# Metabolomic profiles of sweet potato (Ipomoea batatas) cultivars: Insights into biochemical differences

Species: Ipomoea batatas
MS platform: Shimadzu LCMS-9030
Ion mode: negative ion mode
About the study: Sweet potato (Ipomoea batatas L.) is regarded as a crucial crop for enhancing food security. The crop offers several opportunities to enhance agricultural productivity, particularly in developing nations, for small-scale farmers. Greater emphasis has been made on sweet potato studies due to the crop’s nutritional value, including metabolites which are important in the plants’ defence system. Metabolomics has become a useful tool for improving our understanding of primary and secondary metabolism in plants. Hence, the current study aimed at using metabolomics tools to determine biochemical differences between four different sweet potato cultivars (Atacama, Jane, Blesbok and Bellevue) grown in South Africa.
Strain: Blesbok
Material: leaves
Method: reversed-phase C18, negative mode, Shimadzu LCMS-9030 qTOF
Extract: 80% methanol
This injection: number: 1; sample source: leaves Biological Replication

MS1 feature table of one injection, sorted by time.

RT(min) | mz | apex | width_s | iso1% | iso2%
7.39 | 599.1716 | 9.8e2 | 14 | - | -
7.39 | 482.4135 | 3.2e3 | 6 | - | -
7.39 | 482.1238 | 1.6e3 | 3 | - | -
7.39 | 565.1393 | 1.5e3 | 19 | - | -
7.39 | 245.0434 | 1.4e3 | 8 | - | -
7.39 | 602.1569 | 1.2e3 | 5 | 48 | -
7.39 | 482.9818 | 1.0e3 | 5 | - | -
7.40 | 928.5071 | 3.0e3 | 6 | - | -
7.40 | 445.7594 | 2.5e3 | 2 | - | -
7.40 | 481.8985 | 2.3e3 | 3 | - | -
7.40 | 445.9472 | 2.2e3 | 7 | - | -
7.40 | 596.1875 | 1.9e3 | 2 | - | -
7.40 | 481.9698 | 1.7e3 | 4 | - | -
7.40 | 445.5545 | 1.1e3 | 6 | - | -
7.40 | 595.8838 | 9.9e2 | 2 | - | -
7.40 | 446.6724 | 2.7e3 | 10 | 52 | -
7.40 | 446.2001 | 2.7e3 | 7 | - | -
7.40 | 482.7231 | 2.5e3 | 6 | - | -
7.40 | 446.5723 | 2.2e3 | 10 | - | -
7.40 | 596.1561 | 1.9e3 | 7 | - | -
7.40 | 446.8036 | 1.9e3 | 9 | - | -
7.40 | 481.9474 | 1.8e3 | 7 | - | -
7.40 | 481.8818 | 1.5e3 | 5 | - | -
7.40 | 445.9225 | 2.9e3 | 6 | - | -
7.40 | 445.6533 | 2.5e3 | 10 | - | -
7.40 | 595.4148 | 2.4e3 | 5 | - | -
7.40 | 447.1457 | 1.6e3 | 10 | - | -
7.40 | 447.7220 | 1.3e3 | 2 | - | -
7.40 | 598.1786 | 1.0e3 | 5 | - | -
7.41 | 445.5768 | 3.3e3 | 8 | - | -
7.41 | 556.9401 | 3.3e3 | 1 | - | -
7.41 | 445.8757 | 3.1e3 | 5 | - | -
7.41 | 446.1733 | 2.4e3 | 9 | - | -
7.41 | 965.5319 | 2.4e3 | 6 | 32 | -
7.41 | 989.5366 | 2.2e3 | 6 | - | -
7.41 | 482.0870 | 1.8e3 | 2 | - | -
7.41 | 446.8954 | 1.5e3 | 9 | - | -
7.41 | 483.3871 | 1.3e3 | 4 | - | -
7.41 | 596.0792 | 1.3e3 | 2 | - | -
7.41 | 477.3897 | 1.1e3 | 3 | - | -
